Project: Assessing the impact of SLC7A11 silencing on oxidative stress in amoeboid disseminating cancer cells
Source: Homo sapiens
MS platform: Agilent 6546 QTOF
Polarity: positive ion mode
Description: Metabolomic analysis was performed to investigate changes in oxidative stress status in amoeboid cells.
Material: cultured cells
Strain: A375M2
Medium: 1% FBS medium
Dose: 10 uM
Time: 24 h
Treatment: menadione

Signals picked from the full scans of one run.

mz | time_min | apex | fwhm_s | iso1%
201.918 | 2.85 | 1.1e4 | 10 | 32
201.419 | 2.85 | 1.1e4 | 9 | -
286.913 | 2.85 | 1.0e4 | 11 | -
244.944 | 2.85 | 1.0e4 | 12 | -
103.943 | 2.85 | 9.9e3 | 12 | -
112.005 | 2.85 | 9.3e3 | 8 | -
131.471 | 2.85 | 7.6e3 | 8 | -
298.406 | 2.85 | 7.5e3 | 11 | -
161.926 | 2.85 | 6.8e3 | 9 | -
222.906 | 2.85 | 6.4e3 | 10 | -
221.909 | 2.85 | 6.2e3 | 10 | -
102.961 | 2.85 | 6.1e3 | 12 | -
260.893 | 2.85 | 6.0e3 | 12 | -
108.961 | 2.87 | 2.6e4 | 6 | -
184.959 | 2.87 | 2.0e4 | 7 | -
183.962 | 2.87 | 1.9e4 | 7 | -
266.925 | 2.87 | 1.8e4 | 14 | 25
307.940 | 2.87 | 1.3e4 | 9 | -
138.972 | 2.87 | 1.2e4 | 6 | -
288.898 | 2.87 | 1.2e4 | 14 | -
111.009 | 2.87 | 9.6e3 | 9 | -
243.911 | 2.87 | 8.6e3 | 7 | -
334.888 | 2.87 | 8.0e3 | 9 | -
109.962 | 2.87 | 7.7e3 | 5 | -
119.963 | 2.87 | 7.4e3 | 11 | -
238.919 | 2.87 | 7.1e3 | 11 | -
320.875 | 2.87 | 5.9e3 | 6 | -
112.049 | 2.87 | 5.5e3 | 16 | -
220.921 | 2.88 | 1.3e4 | 14 | -
202.911 | 2.88 | 5.8e3 | 14 | -
288.909 | 2.90 | 1.0e4 | 8 | -
440.846 | 2.90 | 6.6e3 | 6 | -
310.875 | 2.90 | 6.4e3 | 9 | -
406.946 | 2.92 | 1.8e4 | 4 | -
332.872 | 2.92 | 1.7e4 | 6 | -
310.889 | 2.92 | 1.3e4 | 7 | -
204.955 | 2.92 | 6.2e3 | 4 | -
126.127 | 2.92 | 6.1e3 | 5 | -
356.907 | 2.92 | 5.6e3 | 3 | -
164.919 | 2.93 | 3.6e4 | 4 | -
